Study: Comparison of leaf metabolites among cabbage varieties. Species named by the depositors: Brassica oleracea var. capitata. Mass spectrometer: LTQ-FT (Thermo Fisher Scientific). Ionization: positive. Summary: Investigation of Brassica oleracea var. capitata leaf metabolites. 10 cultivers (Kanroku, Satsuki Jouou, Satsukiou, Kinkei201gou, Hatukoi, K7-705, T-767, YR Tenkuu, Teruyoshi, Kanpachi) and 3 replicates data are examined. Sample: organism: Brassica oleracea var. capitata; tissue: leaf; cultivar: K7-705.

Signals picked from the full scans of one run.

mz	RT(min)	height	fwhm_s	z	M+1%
269.809	53.65	1.0e4	14	-	-
597.487	53.65	7.9e3	14	-	-
707.432	53.65	6.8e3	37	-	-
1102.614	53.65	6.5e3	24	-	-
309.004	53.65	6.1e3	24	-	-
1121.642	53.68	2.1e4	138	-	-
615.404	53.68	1.5e4	18	-	-
1107.672	53.68	1.1e4	49	-	-
811.402	53.68	9.0e3	20	-	-
1061.515	53.68	8.4e3	14	-	-
599.422	53.68	6.9e3	21	-	-
381.028	53.68	6.2e3	40	-	-
730.539	53.71	3.0e4	92	-	-
601.416	53.71	1.4e4	22	-	-
1369.385	53.71	1.2e4	38	-	-
496.421	53.71	1.1e4	11	-	-
1371.380	53.71	7.9e3	43	-	-
727.364	53.73	3.4e4	129	-	-
1445.401	53.73	9.7e3	26	-	-
1115.730	53.73	6.3e3	8	-	-
1146.754	53.76	1.2e4	13	-	-
924.271	53.76	1.0e4	45	-	-
718.539	53.79	7.8e3	27	-	-
1139.618	53.79	6.7e3	12	-	-
470.357	53.81	1.3e4	23	-	-
575.503	53.87	1.1e4	35	-	-
886.556	53.87	1.1e4	61	-	-
666.603	53.87	9.6e3	35	-	-
377.047	53.90	1.1e4	35	-	-
643.587	53.90	1.0e4	21	-	-
1123.824	53.90	9.9e3	37	-	-
702.537	53.90	6.4e3	30	-	-
827.563	53.93	7.4e3	17	-	-
688.499	53.93	6.8e3	20	-	-
382.029	53.95	2.7e4	35	-	-
885.553	53.95	1.9e4	130	-	-
452.394	53.95	7.0e3	12	-	-
843.676	53.98	2.0e4	53	-	-
851.252	53.98	1.2e4	42	-	-
235.165	53.98	8.7e3	37	-	-
825.547	54.01	1.1e4	21	-	-
1118.764	54.01	8.7e3	27	-	-
771.503	54.04	1.3e4	32	-	-
541.281	54.04	9.0e3	28	-	-
381.035	54.07	3.8e4	17	-	-
309.997	54.07	2.8e4	33	-	-
1444.404	54.07	1.0e4	62	-	-
271.188	54.07	9.9e3	53	-	-
376.021	54.10	1.5e4	30	-	-
588.470	54.10	1.2e4	21	-	-
811.402	54.13	1.4e4	33	-	-
378.018	54.13	1.3e4	14	-	-
710.484	54.13	1.0e4	19	-	-
1124.794	54.13	1.0e4	16	-	-
1296.774	54.13	9.5e3	64	-	-
766.532	54.16	1.6e4	9	-	-
726.492	54.16	9.8e3	24	-	-
766.509	54.16	9.5e3	16	-	-
249.206	54.16	7.0e3	24	-	-
587.467	54.19	2.2e4	23	-	-
235.185	54.19	8.4e3	7	-	-
1139.512	54.19	7.7e3	19	-	-
726.329	54.22	8.2e3	33	-	-
842.673	54.25	3.8e4	64	-	-
309.997	54.25	2.3e4	14	-	-
380.040	54.25	1.6e4	36	-	-
716.567	54.25	1.2e4	23	-	-
714.517	54.25	8.7e3	10	-	-
826.560	54.27	1.6e4	89	-	-
540.447	54.27	1.2e4	21	-	-
308.000	54.30	2.9e4	14	-	-
223.622	54.30	1.1e4	16	-	-
804.575	54.30	1.0e4	21	-	-
873.581	54.30	8.5e3	23	-	-
282.279	54.36	2.0e4	16	-	-
1370.381	54.36	1.1e4	56	-	-
609.269	54.39	1.6e4	16	1	43
726.390	54.42	6.0e3	32	-	-
926.585	54.45	2.9e4	16	-	-
309.998	54.45	2.5e4	21	-	-
1088.522	54.45	1.0e4	40	1	70
628.499	54.45	9.8e3	7	-	-
718.539	54.45	9.6e3	45	-	-
1118.794	54.48	7.2e3	20	-	-
742.539	54.51	9.7e3	45	-	-
723.436	54.51	6.4e3	11	-	-
1134.746	54.54	1.3e4	65	-	-
378.018	54.54	1.3e4	13	-	-
927.588	54.54	1.2e4	16	-	-
998.289	54.54	1.0e4	13	-	-
271.187	54.54	8.1e3	7	-	-
308.000	54.57	3.5e4	27	-	-
382.029	54.57	2.7e4	27	-	-
1060.512	54.57	1.1e4	40	-	-
871.527	54.57	6.1e3	29	-	-
802.560	54.60	1.8e4	115	1	54
376.021	54.60	1.7e4	24	-	-
266.232	54.60	1.4e4	7	-	-
1153.157	54.60	9.6e3	24	-	-
570.509	54.63	1.2e4	20	-	-
539.623	54.63	9.8e3	18	-	-
1121.732	54.66	1.0e4	29	-	-
584.473	54.66	8.9e3	24	-	-
856.689	54.66	8.3e3	22	-	-
378.018	54.69	1.6e4	13	-	-
712.500	54.69	1.2e4	47	-	-
1119.656	54.69	1.1e4	53	-	-
919.655	54.69	1.1e4	27	-	-
1321.783	54.69	1.1e4	32	-	-
726.325	54.69	1.0e4	38	-	-
271.188	54.69	8.6e3	26	-	-
1123.506	54.69	8.4e3	36	-	-
810.437	54.72	9.9e3	18	-	-
1123.824	54.72	7.6e3	37	1	62
934.649	54.75	1.5e4	26	1	56
309.004	54.75	1.0e4	15	-	-
924.272	54.75	1.0e4	20	-	-
359.742	54.75	9.8e3	15	-	-
804.576	54.75	9.5e3	7	-	-
223.622	54.75	8.2e3	11	-	-
597.488	54.75	8.0e3	17	-	-
629.194	54.78	1.3e4	40	-	-
1062.509	54.78	1.0e4	26	-	-
731.462	54.78	9.4e3	22	-	-
844.690	54.81	1.0e4	33	-	-
540.447	54.81	9.3e3	11	-	-
1322.789	54.81	7.4e3	15	-	-
1085.692	54.81	6.6e3	15	-	-
738.508	54.81	6.4e3	27	-	-
1124.721	54.84	4.5e4	20	-	-
309.997	54.84	2.8e4	18	-	-
780.534	54.84	1.7e4	19	1	74
236.186	54.84	1.5e4	13	-	-
266.232	54.84	1.4e4	20	-	-
1118.654	54.84	1.4e4	75	-	-
997.766	54.84	1.1e4	20	-	-
926.268	54.84	9.7e3	8	-	-
1114.731	54.84	8.6e3	17	-	-
573.488	54.84	7.1e3	11	-	-
1271.727	54.87	1.5e4	13	-	-
1318.758	54.87	1.2e4	33	-	-
680.481	54.87	1.1e4	20	-	-
1038.522	54.87	8.3e3	17	-	-
897.654	54.87	8.0e3	19	-	-
1123.793	54.91	1.2e4	44	-	-
1115.736	54.91	1.1e4	15	-	-
710.484	54.91	8.9e3	17	-	-
377.048	54.91	8.5e3	17	-	-
1107.674	54.91	8.3e3	24	-	-
1140.588	54.91	7.8e3	9	-	-
1443.402	54.91	7.1e3	9	-	-
777.232	54.91	6.8e3	15	-	-
688.500	54.91	6.0e3	33	-	-
694.497	54.94	1.3e4	20	1	67
1146.756	54.94	1.0e4	42	-	-
925.274	54.94	7.1e3	17	-	-
1042.478	54.97	1.3e4	17	-	-
897.579	54.97	1.2e4	20	1	62
1272.732	54.97	1.2e4	19	-	-
575.503	54.97	8.9e3	59	-	-
1383.810	55.00	2.0e4	16	-	-
469.354	55.06	4.0e4	11	-	-
539.614	55.06	1.2e4	12	-	-
540.928	55.09	3.7e4	11	-	-
556.608	55.09	3.4e4	13	3	62
610.307	55.09	2.9e4	35	-	-
236.180	55.09	2.5e4	52	-	-
551.331	55.09	2.5e4	5	-	-
359.752	55.09	2.4e4	12	-	-
818.897	55.09	2.0e4	7	-	-
269.811	55.09	2.0e4	11	-	-
541.265	55.09	1.5e4	13	-	-
1123.895	55.09	1.2e4	13	-	-
1118.795	55.09	1.1e4	16	-	-
541.950	55.12	2.0e4	14	-	-
359.745	55.12	1.3e4	16	-	-
609.202	55.12	1.2e4	19	-	-
540.932	55.14	3.4e4	13	-	-
1102.637	55.14	2.8e4	34	-	-
579.271	55.14	2.5e4	28	-	-
1124.726	55.14	2.0e4	26	-	-
1361.718	55.14	1.7e4	21	-	-
380.040	55.17	4.2e4	17	-	-
612.290	55.17	4.0e4	28	-	-
657.266	55.17	3.0e4	18	-	-
379.046	55.17	2.2e4	15	-	-
645.266	55.17	1.1e4	19	-	-
1080.556	55.20	4.0e4	27	3	98
640.288	55.20	3.5e4	26	-	-
540.964	55.20	2.7e4	11	-	-
235.174	55.20	1.9e4	9	-	-
307.989	55.20	1.9e4	6	-	-
309.985	55.20	1.7e4	11	-	-
819.919	55.20	1.5e4	23	-	-
1123.057	55.20	1.5e4	25	-	-
1114.597	55.20	9.0e3	9	2	136
380.015	55.20	8.5e3	17	-	-
834.410	55.22	4.4e4	28	1	51
609.230	55.22	3.6e4	15	-	-
609.314	55.22	3.2e4	34	1	23
